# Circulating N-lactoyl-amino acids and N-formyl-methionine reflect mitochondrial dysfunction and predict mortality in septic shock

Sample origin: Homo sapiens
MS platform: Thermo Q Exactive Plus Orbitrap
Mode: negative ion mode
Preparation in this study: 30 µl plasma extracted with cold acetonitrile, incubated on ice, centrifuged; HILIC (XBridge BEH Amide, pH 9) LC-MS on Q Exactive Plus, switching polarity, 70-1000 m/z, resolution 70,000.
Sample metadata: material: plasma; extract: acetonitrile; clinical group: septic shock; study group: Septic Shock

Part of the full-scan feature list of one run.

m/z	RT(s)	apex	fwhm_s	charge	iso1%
371.105	194	1.5e5	14	-	-
263.084	194	1.3e5	7	-	-
344.730	194	1.2e5	9	-	-
398.105	194	1.1e5	14	-	-
186.077	194	8.8e4	13	-	-
383.013	194	8.6e4	6	-	-
466.253	194	8.2e4	52	-	-
211.061	194	8.1e4	12	-	-
581.241	194	7.8e4	32	-	-
162.023	194	7.3e4	13	-	-
231.010	194	7.1e4	7	-	-
476.181	194	7.0e4	7	-	-
182.013	194	6.5e4	12	-	-
267.124	194	6.5e4	9	-	-
315.164	194	6.3e4	8	-	-
373.102	194	6.2e4	14	-	-
309.102	194	5.8e4	13	-	-
259.130	194	5.7e4	14	-	-
293.073	194	5.3e4	7	-	-
199.007	194	4.5e4	14	-	-
187.044	194	4.2e4	23	-	-
263.064	195	8.2e5	12	-	-
113.049	195	7.2e5	7	-	-
98.967	195	6.4e5	12	-	-
108.902	195	4.9e5	16	-	-
488.193	195	4.0e5	12	1	37
328.757	195	2.5e5	12	-	-
326.760	195	2.4e5	12	-	-
282.778	195	1.8e5	13	-	-
181.042	195	1.4e5	8	-	-
267.109	195	1.3e5	8	-	-
168.858	195	1.3e5	12	-	-
291.075	195	1.3e5	9	-	-
329.152	195	1.3e5	12	-	-
224.819	195	1.2e5	10	-	-
148.022	195	1.1e5	6	-	-
330.754	195	1.1e5	9	-	-
384.718	195	1.0e5	8	-	-
199.805	195	9.3e4	15	-	-
173.057	195	9.2e4	12	-	-
313.057	195	9.1e4	12	-	-
386.716	195	9.1e4	9	-	-
327.067	195	7.1e4	10	-	-
311.078	195	6.6e4	14	-	-
402.689	195	6.2e4	9	-	-
243.046	195	6.2e4	7	-	-
340.737	195	6.1e4	9	-	-
400.692	195	5.7e4	8	-	-
271.192	195	5.3e4	9	-	-
281.176	195	5.0e4	9	-	-
460.648	195	4.9e4	8	-	-
269.176	195	4.7e4	12	-	-
373.153	195	4.6e4	7	-	-
259.040	195	4.4e4	9	-	-
208.845	196	3.9e5	12	-	-
188.093	196	3.3e5	14	-	-
261.087	196	3.2e5	8	-	-
162.839	196	2.8e5	43	-	-
149.025	196	2.6e5	8	-	-
219.024	196	2.0e5	10	-	-
222.077	196	1.9e5	10	-	-
272.795	196	1.7e5	12	-	-
257.151	196	1.3e5	12	-	-
342.734	196	1.3e5	10	-	-
531.274	196	1.1e5	9	-	-
324.762	196	1.0e5	13	-	-
302.065	196	9.9e4	9	-	-
575.181	196	8.6e4	7	-	-
288.770	196	7.8e4	9	-	-
228.813	196	7.7e4	10	-	-
198.077	196	7.4e4	6	-	-
214.837	196	7.1e4	10	-	-
238.108	196	6.7e4	9	-	-
513.234	196	6.5e4	15	-	-
204.055	196	6.1e4	9	-	-
122.036	196	5.5e4	11	-	-
200.986	196	5.4e4	18	-	-
361.151	196	5.0e4	8	-	-
156.878	196	4.9e4	8	-	-
132.954	196	4.9e4	30	-	-
202.961	196	4.7e4	12	-	-
291.084	196	4.4e4	9	-	-
316.045	196	4.0e4	11	-	-
98.025	198	8.2e5	12	-	-
85.005	198	6.9e5	10	-	-
217.027	198	5.8e5	10	-	-
112.055	198	4.2e5	8	-	-
71.014	198	4.1e5	15	-	-
245.061	198	3.5e5	8	-	-
526.248	198	3.2e5	9	1	32
258.992	198	2.9e5	14	-	-
212.839	198	2.7e5	13	-	-
158.939	198	2.4e5	15	-	-
256.138	198	1.9e5	14	-	-
249.088	198	1.8e5	14	-	-
267.135	198	1.7e5	12	-	-
195.103	198	1.6e5	10	-	-
233.025	198	1.6e5	13	-	-
313.120	198	1.3e5	13	-	-
136.863	198	1.2e5	50	-	-
166.984	198	1.1e5	14	-	-
145.014	198	1.1e5	15	-	-
243.028	198	1.0e5	12	-	-
151.022	198	1.0e5	7	-	-
110.036	198	9.9e4	12	-	-
271.041	198	9.9e4	13	-	-
343.995	198	9.7e4	19	-	-
257.043	198	9.5e4	10	-	-
402.213	198	9.4e4	10	-	-
134.897	198	9.2e4	12	-	-
225.065	198	8.7e4	7	-	-
241.031	198	7.1e4	12	-	-
444.674	198	6.4e4	10	-	-
240.028	198	6.3e4	13	-	-
262.060	198	6.1e4	10	-	-
173.968	198	5.8e4	9	-	-
178.034	198	5.5e4	8	-	-
112.037	198	5.5e4	7	-	-
388.713	198	5.2e4	9	-	-
512.269	198	5.1e4	7	-	-
70.030	198	5.1e4	8	-	-
514.172	198	4.7e4	9	-	-
170.829	198	4.4e4	11	-	-
445.208	198	4.4e4	7	-	-
355.143	198	3.8e4	8	-	-
175.025	199	7.6e5	26	1	8
199.038	199	7.2e5	6	-	-
231.028	199	5.5e5	14	-	-
135.045	199	4.2e5	12	-	-
132.868	199	4.1e5	49	-	-
161.009	199	4.1e5	15	-	-
495.296	199	4.0e5	20	1	32
163.040	199	3.5e5	14	-	-
174.964	199	3.1e5	8	-	-
197.046	199	3.0e5	12	-	-
201.035	199	2.5e5	6	-	-
167.002	199	2.3e5	21	-	-
172.062	199	2.1e5	19	-	-
158.003	199	1.8e5	9	-	-
222.968	199	1.8e5	14	-	-
287.087	199	1.8e5	9	-	-
172.098	199	1.6e5	10	-	-
112.091	199	1.3e5	13	-	-
175.001	199	1.3e5	8	-	-
134.037	199	1.3e5	9	-	-
363.076	199	1.1e5	12	-	-
476.194	199	1.0e5	19	-	-
277.096	199	1.0e5	13	-	-
202.032	199	9.6e4	7	-	-
443.257	199	9.5e4	16	-	-
176.961	199	9.4e4	10	-	-
277.090	199	9.4e4	8	-	-
301.051	199	9.3e4	15	-	-
184.005	199	8.3e4	6	-	-
292.071	199	8.2e4	10	-	-
93.002	199	7.0e4	8	-	-
184.038	199	6.1e4	6	-	-
447.093	199	6.0e4	7	-	-
208.061	199	5.9e4	13	-	-
442.677	199	5.6e4	9	-	-
92.925	199	5.5e4	20	-	-
187.061	199	5.5e4	13	-	-
280.938	199	4.3e4	15	-	-
528.264	200	9.7e5	11	-	-
164.058	200	8.6e5	8	1	7
166.835	200	5.6e5	14	-	-
220.971	200	3.9e5	16	-	-
160.842	200	3.3e5	43	-	-
200.035	200	3.0e5	8	-	-
246.044	200	2.8e5	13	-	-
168.832	200	2.6e5	13	-	-
210.932	200	2.4e5	13	-	-
276.978	200	1.9e5	11	-	-
312.909	200	1.9e5	14	1	24
509.276	200	1.9e5	14	1	34
214.997	200	1.4e5	12	-	-
251.945	200	9.5e4	17	-	-
215.033	200	9.4e4	14	-	-
234.931	200	8.7e4	22	-	-
220.061	200	8.0e4	12	-	-
278.975	200	7.8e4	7	-	-
90.010	200	6.9e4	52	-	-
221.053	200	6.8e4	7	-	-
273.057	200	6.2e4	14	-	-
386.065	200	5.7e4	16	-	-
481.219	200	4.4e4	11	-	-
275.982	200	4.3e4	9	-	-
208.935	201	5.5e5	12	-	-
330.919	201	3.9e5	14	1	21
252.942	201	3.8e5	25	-	-
134.865	201	2.2e5	48	-	-
254.939	201	1.4e5	24	-	-
329.923	201	8.7e4	16	-	-
253.942	201	8.1e4	20	-	-
348.089	201	7.4e4	8	-	-
323.054	201	5.9e4	8	-	-
250.982	201	5.7e4	12	-	-
346.093	202	1.9e5	9	-	-
310.116	202	1.6e5	8	-	-
367.055	202	1.4e5	9	-	-
